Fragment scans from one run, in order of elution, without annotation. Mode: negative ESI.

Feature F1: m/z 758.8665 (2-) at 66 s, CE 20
+++ over 33%: m/z 112.9852 248.9597 316.9472 384.9341 452.9220 520.9089 588.8964 656.8838
++ 8 to 33%: m/z 180.9725 606.8159 622.8066 724.8710 792.8580 860.8451
+ up to 8%: m/z 249.9631 317.9508 318.9517 385.9375 453.9254 521.9124 538.8279 589.9001 644.7916 657.8878 690.7972 725.8743 793.8604 928.8308

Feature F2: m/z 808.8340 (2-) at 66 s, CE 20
+++ over 33%: m/z 248.9597 316.9471 384.9340 452.9217 520.9087
++ 8 to 33%: m/z 112.9852 468.8956 536.8827 588.8963 740.9494
+ up to 8%: m/z 180.9726 385.9373 400.9084 453.9253 604.8705 656.8835 672.8575 672.9628 694.9439 724.8711 740.8443 792.8582 808.8321

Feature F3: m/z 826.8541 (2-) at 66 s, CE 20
+++ over 33%: m/z 112.9852 248.9596 316.9471 384.9338 452.9217 520.9084 588.8959 656.8831 724.8703 792.8569 860.8441
++ 8 to 33%: m/z 180.9724 538.8272 606.8149 622.7938 674.8021 690.7910 712.7790 928.8311 996.8186
+ up to 8%: m/z 249.9632 317.9507 385.9370 453.9256 468.8960 521.9119 589.8992 644.7922 657.8870 725.8732 758.7789 780.7653 793.8597 861.8489 929.8326 1064.8038

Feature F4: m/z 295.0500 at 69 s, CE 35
+++ over 33%: m/z 237.0909
++ 8 to 33%: m/z 94.9247
+ up to 8%: m/z 79.9570 92.9277

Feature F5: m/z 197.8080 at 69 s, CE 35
+++ over 33%: m/z 160.8419 162.8388
+ up to 8%: m/z 197.8078

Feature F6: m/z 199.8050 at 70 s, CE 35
+++ over 33%: m/z 162.8389 164.8358
+ up to 8%: m/z 78.9588 199.8048

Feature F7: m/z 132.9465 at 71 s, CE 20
+++ over 33%: m/z 96.9693
++ 8 to 33%: m/z 78.9588

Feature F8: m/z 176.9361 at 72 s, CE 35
+++ over 33%: m/z 78.9587
+ up to 8%: m/z 78.9186 158.9249

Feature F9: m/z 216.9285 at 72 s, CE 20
+++ over 33%: m/z 96.9693
++ 8 to 33%: m/z 78.9587

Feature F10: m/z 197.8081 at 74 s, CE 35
+++ over 33%: m/z 160.8419 162.8389
+ up to 8%: m/z 197.8078

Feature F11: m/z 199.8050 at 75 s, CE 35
+++ over 33%: m/z 162.8389 164.8358
+ up to 8%: m/z 199.8048

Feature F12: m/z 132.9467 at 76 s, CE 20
+++ over 33%: m/z 96.9692
++ 8 to 33%: m/z 78.9587

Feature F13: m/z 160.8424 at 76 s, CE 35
+++ over 33%: m/z 61.9880 160.8417
++ 8 to 33%: m/z 81.9410 88.9174 89.0242 92.9276 97.1258

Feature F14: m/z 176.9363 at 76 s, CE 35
+++ over 33%: m/z 78.9587
+ up to 8%: m/z 158.9249

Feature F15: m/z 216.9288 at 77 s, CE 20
+++ over 33%: m/z 96.9693
++ 8 to 33%: m/z 78.9587
+ up to 8%: m/z 96.9218 198.9174

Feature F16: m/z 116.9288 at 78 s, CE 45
+++ over 33%: m/z 99.9254
+ up to 8%: m/z 116.9281

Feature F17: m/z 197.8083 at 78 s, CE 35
+++ over 33%: m/z 160.8419 162.8388
+ up to 8%: m/z 197.8078

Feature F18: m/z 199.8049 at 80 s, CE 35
+++ over 33%: m/z 162.8389 164.8359
+ up to 8%: m/z 199.8049

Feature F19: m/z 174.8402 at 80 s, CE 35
+++ over 33%: m/z 116.9281
++ 8 to 33%: m/z 99.9255 174.8391
+ up to 8%: m/z 78.9587 122.0848 129.8701 134.0117 170.1941

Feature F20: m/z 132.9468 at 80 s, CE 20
+++ over 33%: m/z 96.9693
++ 8 to 33%: m/z 78.9587

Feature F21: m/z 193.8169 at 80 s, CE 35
+++ over 33%: m/z 158.8464
+ up to 8%: m/z 193.8150

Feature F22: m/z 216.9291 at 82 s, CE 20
+++ over 33%: m/z 96.9693
++ 8 to 33%: m/z 78.9587
+ up to 8%: m/z 96.9218 127.8698 198.9174

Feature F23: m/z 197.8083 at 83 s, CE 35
+++ over 33%: m/z 160.8419 162.8388
+ up to 8%: m/z 197.8077

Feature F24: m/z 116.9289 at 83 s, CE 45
+++ over 33%: m/z 99.9255
+ up to 8%: m/z 116.9282

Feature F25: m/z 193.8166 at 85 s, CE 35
+++ over 33%: m/z 158.8464
+ up to 8%: m/z 78.9589 193.8156

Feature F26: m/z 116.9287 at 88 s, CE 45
+++ over 33%: m/z 99.9255
+ up to 8%: m/z 116.9282

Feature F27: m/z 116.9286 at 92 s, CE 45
+++ over 33%: m/z 99.9254
+ up to 8%: m/z 116.9281

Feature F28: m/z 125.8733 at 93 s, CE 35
+++ over 33%: m/z 125.8729
++ 8 to 33%: m/z 42.9372 80.8893 99.8633

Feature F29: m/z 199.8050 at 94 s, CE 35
+++ over 33%: m/z 162.8387 164.8357
++ 8 to 33%: m/z 93.9090
+ up to 8%: m/z 78.9588 98.9564 99.9257 99.9563 109.9033 110.9101 114.9513 115.9512 120.8819 173.9325 194.0168

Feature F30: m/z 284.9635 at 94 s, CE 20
+++ over 33%: m/z 125.8729
++ 8 to 33%: m/z 160.8418
+ up to 8%: m/z 123.8776

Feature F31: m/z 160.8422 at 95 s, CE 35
+++ over 33%: m/z 89.0242 92.9278 116.9281 160.8416
++ 8 to 33%: m/z 44.9979 48.0454 59.0136 69.8924 73.0291 77.9346 104.9862

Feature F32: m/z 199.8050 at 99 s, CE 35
+++ over 33%: m/z 162.8389 164.8359
++ 8 to 33%: m/z 93.9090
+ up to 8%: m/z 78.9590 98.9564 99.9565 109.9037 114.9513 115.9513 143.9464 199.8044

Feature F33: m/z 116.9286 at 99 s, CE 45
+++ over 33%: m/z 99.9255
+ up to 8%: m/z 116.9282

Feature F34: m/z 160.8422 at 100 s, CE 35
+++ over 33%: m/z 40.0176 42.9183 44.9979 47.0336 56.9491 57.0575 59.0135 73.0293 89.0242 99.9253 104.9082 104.9859 124.8922 132.9178 135.0748 148.9022 160.8413

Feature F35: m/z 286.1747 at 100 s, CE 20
+++ over 33%: m/z 124.1215
++ 8 to 33%: m/z 101.0241
+ up to 8%: m/z 166.1319 196.1425

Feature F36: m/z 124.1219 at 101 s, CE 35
+++ over 33%: m/z 79.9571 87.9250 124.1215
+ up to 8%: m/z 44.0673 44.9979 74.0879 105.9356

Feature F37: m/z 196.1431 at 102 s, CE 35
+++ over 33%: m/z 124.1215
++ 8 to 33%: m/z 78.9587 160.8418

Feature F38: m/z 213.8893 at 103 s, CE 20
+++ over 33%: m/z 125.8727
+ up to 8%: m/z 123.8773

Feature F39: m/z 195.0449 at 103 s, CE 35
+++ over 33%: m/z 88.0148 88.0481 89.0210 113.0210 114.0273
++ 8 to 33%: m/z 60.0531 61.0594 78.9588 87.0418 89.0543 90.0273 96.9693 112.0148 160.8419
+ up to 8%: m/z 42.0092 44.0249 45.0311 59.0468 67.0187 68.0250 69.0312 87.0085 104.9287

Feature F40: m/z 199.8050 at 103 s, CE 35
+++ over 33%: m/z 162.8389 164.8358
++ 8 to 33%: m/z 78.9588 93.9089 98.9564 109.9033 114.9513 115.9512
+ up to 8%: m/z 41.0340 54.9857 99.9565 110.9101 118.1386 143.9464 193.8194 199.8046

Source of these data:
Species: Homo sapiens
Mass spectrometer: Thermo Orbitrap Fusion Lumos Tribrid
Preparation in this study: Metabolomics by HILIC and reversed-phase LC-MS on Orbitrap Fusion Lumos, positive and negative ionization modes.
Method: reversed-phase negative mode
Material: CAR-T cells
Treatment: rapamycin (mTOR inhibitor)
Health: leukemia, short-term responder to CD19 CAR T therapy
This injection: outcome: Short term responders
Project: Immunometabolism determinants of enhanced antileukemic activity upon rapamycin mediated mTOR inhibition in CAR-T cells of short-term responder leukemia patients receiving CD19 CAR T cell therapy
